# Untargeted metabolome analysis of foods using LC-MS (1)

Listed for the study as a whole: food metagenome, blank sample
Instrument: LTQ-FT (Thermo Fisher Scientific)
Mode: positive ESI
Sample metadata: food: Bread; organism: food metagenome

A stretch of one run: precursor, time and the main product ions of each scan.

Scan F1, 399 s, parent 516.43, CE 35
strong (>30%): 327.2925 355.3585 411.2280 492.9163
medium (5-30%): 341.1897 358.3715 367.2408 445.1253 475.8055 477.8100

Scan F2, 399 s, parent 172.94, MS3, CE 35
strong (>30%): 59.0409 114.9073 116.9475

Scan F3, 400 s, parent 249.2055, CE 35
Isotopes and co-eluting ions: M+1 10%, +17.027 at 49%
strong (>30%): 173.0459
medium (5-30%): 114.8892 116.8600 174.9988 220.9649 231.1033
weak (<5%): 100.8788 176.9904 193.0839 203.0554 229.0356 232.1973 239.8655

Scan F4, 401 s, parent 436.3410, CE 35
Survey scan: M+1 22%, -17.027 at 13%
strong (>30%): 390.9763
medium (5-30%): 296.0162
weak (<5%): 327.3029

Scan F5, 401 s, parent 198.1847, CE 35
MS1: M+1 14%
strong (>30%): 82.9024 94.9249 106.8814 120.9282 156.8917 180.0159
medium (5-30%): 66.9650 68.9673 78.9303 80.8913 85.9826 92.9431 96.9651 111.0563 119.1151 123.0168 123.8594 125.8307 128.0860 135.0731 139.1359 142.0747 152.1411 163.0285 170.2007 177.1124 181.1467
weak (<5%): 183.1768

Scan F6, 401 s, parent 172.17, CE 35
strong (>30%): 126.0345 153.8916 154.8702
medium (5-30%): 95.9866 97.9367 112.9705 127.9642 143.9070 150.9113
weak (<5%): 89.9969 104.8719 112.0522 115.8962

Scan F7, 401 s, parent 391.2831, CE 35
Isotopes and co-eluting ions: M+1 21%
strong (>30%): 148.9880 167.0679 279.9147
medium (5-30%): 149.8582 168.1468 207.9709 258.2249 261.7632 318.7394 351.2325 374.2227

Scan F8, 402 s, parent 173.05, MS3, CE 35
strong (>30%): 58.9732 114.9261 116.8638
medium (5-30%): 98.7558

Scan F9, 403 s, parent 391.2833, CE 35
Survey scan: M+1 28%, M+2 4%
strong (>30%): 148.9957 149.9972 166.9818 280.0087
medium (5-30%): 167.9539 294.9386 346.9907 351.1885 371.9742
weak (<5%): 145.0685 363.9664 373.9779 374.6837

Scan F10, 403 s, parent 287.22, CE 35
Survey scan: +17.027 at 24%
strong (>30%): 245.7707 269.1033
medium (5-30%): 98.9632 127.9989 163.0700 169.9026 216.9500 217.9249 224.9533 229.0299 241.9430 243.2162 247.1243 258.9495 270.1318
weak (<5%): 202.0795 222.8601 266.8196

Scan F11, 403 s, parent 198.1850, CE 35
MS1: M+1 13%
strong (>30%): 68.9660 82.9782 92.9554 113.9737 120.9603 156.8895 179.9913
medium (5-30%): 67.0866 71.9025 79.0089 86.0448 87.9407 95.0117 95.9686 100.0035 107.0262 109.0264 110.8601 124.0861 125.1253 126.0593 128.0529 134.9434 138.8439 152.0574 154.1607 163.0238 170.0407

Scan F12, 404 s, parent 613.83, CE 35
strong (>30%): 205.9926 422.8987 516.0678 567.0544 567.7022 575.0538
medium (5-30%): 542.6759 583.9380 586.0255 596.2910

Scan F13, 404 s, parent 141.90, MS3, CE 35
strong (>30%): 97.7963
medium (5-30%): 113.9268

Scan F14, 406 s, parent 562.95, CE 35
strong (>30%): 376.3112 535.6279
medium (5-30%): 490.5453

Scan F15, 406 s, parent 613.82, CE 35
strong (>30%): 376.2286 444.1412 501.4277 565.3337 582.1021 596.1335
medium (5-30%): 356.3369 557.8795

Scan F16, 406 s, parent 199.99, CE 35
strong (>30%): 158.9353
medium (5-30%): 182.1241
weak (<5%): 111.9690 114.1522 126.0580 152.1408

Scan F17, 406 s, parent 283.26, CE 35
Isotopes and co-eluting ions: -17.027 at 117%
strong (>30%): 247.1139 265.1349
medium (5-30%): 95.0368 134.9373 148.8967 154.8072 163.0692 236.9960 241.9624
weak (<5%): 90.9677 112.9666 116.1133 156.8873 165.9811 177.0512 191.2101 205.2001 225.0048 227.0541 265.9475

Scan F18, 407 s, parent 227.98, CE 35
strong (>30%): 186.9444
medium (5-30%): 199.9965 210.1665
weak (<5%): 121.0246

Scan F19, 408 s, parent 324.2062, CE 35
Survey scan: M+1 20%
strong (>30%): 269.2439
medium (5-30%): 268.1334
weak (<5%): 212.1740 213.2622

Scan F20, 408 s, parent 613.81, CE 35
strong (>30%): 595.7731
medium (5-30%): 241.1698 411.3550 525.3621 588.1987

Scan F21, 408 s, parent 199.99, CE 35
strong (>30%): 158.9210 182.0759
medium (5-30%): 98.0536 126.0537
weak (<5%): 107.0426 122.0534 146.1437 172.1393 176.9140

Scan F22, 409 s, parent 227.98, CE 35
strong (>30%): 186.8405
medium (5-30%): 200.1463 210.1632
weak (<5%): 164.0717 170.1132 182.0486 209.1161 210.9017

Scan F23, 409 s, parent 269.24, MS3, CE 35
strong (>30%): 213.0822
medium (5-30%): 212.1466 253.2079

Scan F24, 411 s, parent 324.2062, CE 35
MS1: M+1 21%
strong (>30%): 269.1790
medium (5-30%): 237.2949 267.3686 269.8229

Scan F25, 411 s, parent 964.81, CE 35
strong (>30%): 683.5837 684.6073 802.9201
medium (5-30%): 521.4510 788.7573 840.5945 852.3257 942.4851

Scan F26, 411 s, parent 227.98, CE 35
strong (>30%): 186.8766
medium (5-30%): 209.1465 210.1054
weak (<5%): 154.1596 182.0718 200.0959 211.0690

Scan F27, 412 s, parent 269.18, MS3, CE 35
strong (>30%): 213.0838
medium (5-30%): 212.2447
weak (<5%): 119.9934 253.2913

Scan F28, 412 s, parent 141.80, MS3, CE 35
strong (>30%): 97.8876
medium (5-30%): 113.6468

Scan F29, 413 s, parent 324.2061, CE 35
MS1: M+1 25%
strong (>30%): 269.2647
medium (5-30%): 153.1359 239.1826 268.0533

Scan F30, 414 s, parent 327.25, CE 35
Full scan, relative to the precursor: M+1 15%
strong (>30%): 127.0221 215.0658 251.1101
medium (5-30%): 109.0142 138.8868 174.9456 215.9410 233.0605 281.3123 281.9624 285.9838 291.3600 292.0280 309.0406
weak (<5%): 183.1051 227.2137 253.0318 283.3320 310.1385

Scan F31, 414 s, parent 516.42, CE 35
strong (>30%): 327.2471 355.4051 471.3638 498.5681
medium (5-30%): 299.2823 411.3220

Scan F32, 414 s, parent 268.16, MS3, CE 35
strong (>30%): 212.0660
medium (5-30%): 252.1632

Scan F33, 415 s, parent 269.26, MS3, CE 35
strong (>30%): 213.1179
medium (5-30%): 212.1163 253.1317

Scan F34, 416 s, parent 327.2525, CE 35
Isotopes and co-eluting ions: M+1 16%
strong (>30%): 127.0211 232.9296 251.0771
medium (5-30%): 133.0273 175.1752 186.8652 226.8919 228.8857 234.2926 259.0192 281.0808 283.1293 286.2126 291.1984 291.9789 309.1915
weak (<5%): 123.0061 216.1310 303.8814

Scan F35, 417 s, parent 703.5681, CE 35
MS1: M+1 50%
strong (>30%): 480.2365 657.7955

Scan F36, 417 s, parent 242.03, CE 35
strong (>30%): 200.8414
medium (5-30%): 214.1169 223.0392 224.0483
weak (<5%): 94.8861 157.8132

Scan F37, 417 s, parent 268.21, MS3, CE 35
strong (>30%): 212.0837
medium (5-30%): 252.1906

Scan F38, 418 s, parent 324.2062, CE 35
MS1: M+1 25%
strong (>30%): 268.1626
weak (<5%): 212.2134

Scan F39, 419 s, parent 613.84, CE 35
strong (>30%): 578.0341 612.0257
medium (5-30%): 550.3591 594.2156

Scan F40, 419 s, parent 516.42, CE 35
strong (>30%): 327.4047 355.3790
medium (5-30%): 242.9987 411.4569 418.1994 424.7675 475.0458 480.6835 497.8560 499.0220

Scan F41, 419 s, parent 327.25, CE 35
strong (>30%): 250.9406
medium (5-30%): 109.0114 174.9107 215.0082 228.2500 233.0098 271.1115 285.9121 292.0025 300.0534 309.1199 310.2198
weak (<5%): 110.9494 145.0580 145.8238 182.9763 185.1822 216.1017 227.0123 283.1922

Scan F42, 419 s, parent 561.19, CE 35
strong (>30%): 514.9990 548.9983
medium (5-30%): 520.3172 531.6101 543.2228

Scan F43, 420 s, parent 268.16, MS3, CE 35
strong (>30%): 212.0465
medium (5-30%): 252.1377

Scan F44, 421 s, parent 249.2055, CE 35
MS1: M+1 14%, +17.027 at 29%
strong (>30%): 172.9371
medium (5-30%): 114.8741 231.0291
weak (<5%): 100.1196 116.8814 137.0325 193.0864 203.1006

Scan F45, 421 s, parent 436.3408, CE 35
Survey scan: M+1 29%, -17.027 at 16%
strong (>30%): 391.0750
medium (5-30%): 418.1257
weak (<5%): 279.0167 350.0814 389.8121 394.7879 419.1746

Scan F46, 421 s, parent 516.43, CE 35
strong (>30%): 271.0992 299.2662 327.1995 393.4497 443.9790 487.9391 492.3228
medium (5-30%): 483.9813

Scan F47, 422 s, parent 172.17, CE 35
strong (>30%): 130.9254 153.9942
medium (5-30%): 125.9331 143.9684 148.1471

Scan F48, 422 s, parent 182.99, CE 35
strong (>30%): 141.9407
weak (<5%): 164.9816

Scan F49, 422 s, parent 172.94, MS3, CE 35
strong (>30%): 58.8936 114.6710 116.9263

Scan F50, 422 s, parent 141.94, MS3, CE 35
strong (>30%): 97.8813
medium (5-30%): 113.9418

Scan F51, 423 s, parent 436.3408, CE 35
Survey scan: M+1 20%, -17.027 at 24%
strong (>30%): 391.0579
weak (<5%): 131.0749 149.1345 278.9547 356.9727 390.1104 413.4458
